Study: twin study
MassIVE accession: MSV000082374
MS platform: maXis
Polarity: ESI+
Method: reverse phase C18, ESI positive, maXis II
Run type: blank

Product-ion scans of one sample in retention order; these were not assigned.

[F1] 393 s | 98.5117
87.0038,100.0 96.0088,53.5 97.0100,15.9 86.0070,5.4

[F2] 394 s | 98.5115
96.0083,100.0 87.0026,65.1 87.0703,14.4 90.9495,11.9 74.9417,8.6

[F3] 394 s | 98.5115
87.0034,100.0 96.0087,97.6 97.0090,13.5 88.0051,12.2 95.0176,11.7 81.0392,6.9 77.9999,4.9

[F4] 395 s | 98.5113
87.0027,100.0 96.0085,91.4 95.0106,4.9

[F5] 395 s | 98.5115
96.0089,100.0 87.0022,75.0 97.0084,33.3 78.0013,13.4 87.1059,10.5 90.9436,8.7 88.0033,8.0

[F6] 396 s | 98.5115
87.0030,100.0 96.0081,99.3 95.0109,25.1 86.0070,7.7 97.0096,6.3

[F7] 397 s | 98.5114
96.0089,100.0 87.0039,70.7 97.0106,25.4 86.0072,15.0 95.0114,8.9 88.0022,6.9 95.9873,5.2 90.9479,3.7

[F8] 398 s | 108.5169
96.0082,100.0 87.0035,76.9 95.0112,31.2 86.0063,20.7 97.0102,10.6 105.0131,9.9 88.0063,5.9 98.0098,4.9 99.0192,4.0 106.0146,3.8

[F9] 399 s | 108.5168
87.0036,100.0 96.0091,88.1 95.0107,21.2 105.0149,14.3 106.0140,7.2 78.0001,6.9 98.0136,6.4 88.0038,6.2 97.0084,6.0 98.9409,5.0

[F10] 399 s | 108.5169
87.0024,100.0 96.0083,68.3 95.0111,20.1 86.0052,15.6 95.9853,7.2 104.0171,6.8 82.9958,5.5 90.9503,3.8 77.9953,3.6 99.9444,3.4

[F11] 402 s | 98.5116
96.0080,100.0 87.0033,46.1 77.9913,10.1 87.9867,7.2

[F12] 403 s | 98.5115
96.0089,100.0 87.0039,32.0 97.0076,18.3 86.0041,11.2 77.9978,6.1 96.0814,5.9 88.0047,5.8 95.0115,5.3 82.0658,4.1 89.1048,3.8

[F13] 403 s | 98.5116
96.0083,100.0 87.0040,89.8 97.0081,34.4 94.9713,9.9 88.0035,8.2 95.0108,8.2

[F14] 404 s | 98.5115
96.0080,100.0 87.0034,65.9 97.0095,26.0 82.0672,5.3 95.0090,5.0 77.9969,4.6 94.0254,2.2

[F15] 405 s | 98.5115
96.0086,100.0 87.0016,39.6 88.0002,15.8 74.9341,9.4

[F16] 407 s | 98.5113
96.0088,100.0 87.0037,95.7 77.9978,20.3 97.0098,12.9 87.0340,9.6 88.0033,5.7 95.9687,5.5 90.9420,3.5

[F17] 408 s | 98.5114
96.0083,100.0 87.0031,51.0 97.0086,28.0 90.9465,9.6 74.9361,5.4

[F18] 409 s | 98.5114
87.0037,100.0 96.0100,86.9 97.0101,13.5 95.0072,12.9 86.9757,5.8 86.0088,5.6 74.9395,5.4 90.9431,4.4 90.9550,4.2 95.0955,3.0

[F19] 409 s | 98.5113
96.0085,100.0 97.0102,40.4 87.0038,39.2 88.0023,14.0 83.9975,11.9 90.9458,7.7

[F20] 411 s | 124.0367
124.0374,100.0 90.9476,67.6 119.9600,51.5 113.9593,44.1 107.0537,36.7 116.9667,36.7 81.0694,33.8

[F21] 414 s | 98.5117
87.0033,100.0 96.0093,71.3 97.0092,27.4 77.9983,14.2 86.0053,14.0 94.0126,8.4 82.0601,7.1 90.9470,6.3 96.9886,4.3

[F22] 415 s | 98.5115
96.0090,100.0 87.0042,58.4 95.0114,33.4 97.0092,20.1 77.9951,9.9 88.0053,7.0

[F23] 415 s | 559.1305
559.1322,100.0 223.0621,4.7 373.1049,4.4 225.0433,3.4 225.0674,3.4 357.0670,3.4 288.9983,3.0 355.0640,2.9 287.0030,2.6 323.9211,2.6

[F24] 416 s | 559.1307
559.1319,100.0 371.1033,3.5 225.0699,3.2 373.0999,3.1 357.0713,2.5 223.0617,2.4 310.1812,2.2 375.1004,2.2 226.0634,1.9 372.1069,1.8

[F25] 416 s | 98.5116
87.0037,100.0 96.0085,100.0 97.0079,40.8 95.0108,19.0 76.9986,11.2 92.9476,7.8 96.1235,6.2 96.0489,5.3 77.9960,5.0

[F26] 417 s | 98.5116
87.0029,100.0 96.0078,47.2 97.0095,35.5 86.0043,20.7 88.0021,14.8 95.0110,14.1 87.0238,13.8 77.9975,8.6

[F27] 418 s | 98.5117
87.0038,100.0 96.0096,83.1 78.9981,10.3 88.0054,9.4 95.0125,7.2 90.9473,5.3

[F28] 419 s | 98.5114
96.0089,100.0 87.0033,56.5 97.0102,9.3 88.0051,7.2 87.0974,7.0 86.0060,6.6 77.0007,5.7

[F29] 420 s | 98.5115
87.0031,100.0 96.0086,80.1 97.0076,23.3 88.0037,13.0 78.0016,6.4 86.0045,6.2

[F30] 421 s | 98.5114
96.0096,100.0 87.0041,63.2 97.0076,23.8 88.0046,19.5 88.0218,8.2 86.0054,7.4 77.9995,5.9

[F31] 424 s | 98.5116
96.0094,100.0 87.0020,67.7 97.0105,28.5 87.1023,9.8 77.9944,9.5

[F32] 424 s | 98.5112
96.0086,100.0 87.0042,80.4 97.0095,33.9 86.0089,14.7 90.9502,13.8 94.9753,9.8 89.9390,8.5 88.9820,4.9

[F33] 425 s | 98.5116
87.0029,100.0 96.0115,54.2 88.0034,15.4 86.0056,13.0 77.9976,9.5 95.0078,6.7

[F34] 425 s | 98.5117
96.0093,100.0 87.0044,77.6 97.0084,25.3 89.0006,9.7 92.9463,4.5

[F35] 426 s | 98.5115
96.0081,100.0 87.0033,58.8 97.0086,39.8 86.0053,16.5 95.0108,7.8

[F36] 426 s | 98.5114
96.0082,100.0 97.0088,47.4 98.5113,43.8 87.0038,23.9 86.5069,22.3 87.5015,9.2 89.2261,5.2

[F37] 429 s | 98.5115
87.0026,100.0 96.0085,68.3 97.0089,23.3 95.0042,7.7 77.9999,6.1

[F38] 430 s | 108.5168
96.0079,100.0 87.0036,93.7 95.0096,23.3 99.9298,14.8 104.0148,14.4 86.0056,11.4 105.0094,10.2 77.9947,4.7

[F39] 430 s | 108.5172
96.0098,100.0 87.0057,48.6 98.0120,19.3 86.0069,12.7 95.0099,11.4 97.0139,6.2 99.9460,5.6 105.0133,4.8

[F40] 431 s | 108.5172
87.0042,100.0 96.0094,84.6 105.0128,23.4 98.0140,19.4 86.0045,18.5 95.0118,16.6 78.0185,15.1 88.0080,9.5 77.9978,8.3 106.0161,7.1

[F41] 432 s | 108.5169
96.0083,100.0 87.0045,61.0 86.0072,22.4 95.0093,22.1 95.9776,9.2 99.9478,7.1 104.0161,6.6 98.0163,6.1 89.9494,4.7 99.0097,4.7

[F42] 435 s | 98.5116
96.0091,100.0 87.0032,68.5 95.9477,9.2 88.0048,7.5

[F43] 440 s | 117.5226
105.5202,100.0 104.5173,82.9 96.0120,74.3 92.9446,62.9

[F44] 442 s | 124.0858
124.0865,100.0 83.0577,8.1 116.9251,6.4 116.9742,6.4 79.0191,5.4 86.0314,4.9 115.9382,3.9 107.0562,3.0

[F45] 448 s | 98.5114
96.0085,100.0 97.0084,44.5 86.9987,11.8 88.9511,9.5 96.8577,7.2

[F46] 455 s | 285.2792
285.2813,100.0 137.0583,19.3 233.9004,14.3 262.8993,12.3 97.1012,11.5 167.1500,11.5 113.0973,10.7 121.1029,10.7 201.1913,10.2 279.9117,10.2

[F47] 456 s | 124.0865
124.0857,100.0 83.0625,5.4

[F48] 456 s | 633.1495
633.1500,100.0 373.0973,8.7 225.0430,6.3 372.1042,5.9 355.0725,5.5 371.0984,5.3 227.0402,4.1 356.0698,4.1 301.0568,3.6 357.0695,3.5

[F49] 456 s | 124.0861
124.0838,100.0 84.0456,8.4 95.0539,5.6 97.0735,3.8

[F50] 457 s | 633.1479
633.1490,100.0 373.1005,9.1 223.0605,7.9 299.0640,7.2 357.0720,7.0 225.0422,5.9 355.0809,4.9 301.0734,4.5 356.0731,4.4 374.1018,4.1

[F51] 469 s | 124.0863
124.0843,100.0 83.0521,5.7

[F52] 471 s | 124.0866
124.0870,100.0 83.0604,14.4

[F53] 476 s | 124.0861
124.0873,100.0 107.0578,3.8

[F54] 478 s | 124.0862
124.0852,100.0 124.0355,10.4 123.0932,5.2 123.9620,5.0

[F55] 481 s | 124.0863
124.0868,100.0 83.0570,3.7

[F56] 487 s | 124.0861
124.0848,100.0 84.0547,5.6 83.0558,4.8

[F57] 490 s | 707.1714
707.1711,100.0 299.0654,5.7 373.1043,5.3 225.0454,4.4 300.0614,4.0 358.0719,3.1 355.0723,2.8 356.0652,2.7 374.0801,2.6 360.0214,2.5

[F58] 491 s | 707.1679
707.1699,100.0 371.0960,5.8 372.1041,4.2 430.0988,3.9 223.0639,3.8 373.0898,3.0 396.0077,2.7 448.1407,2.7 683.7787,2.5 429.0932,2.4

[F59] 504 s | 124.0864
124.0861,100.0 83.0617,6.6

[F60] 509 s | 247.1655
124.0853,100.0 206.1400,15.1 247.1683,13.3 149.0778,11.4 90.9738,7.5 166.1152,7.5 80.9457,6.6 245.1492,6.0 215.1045,5.1
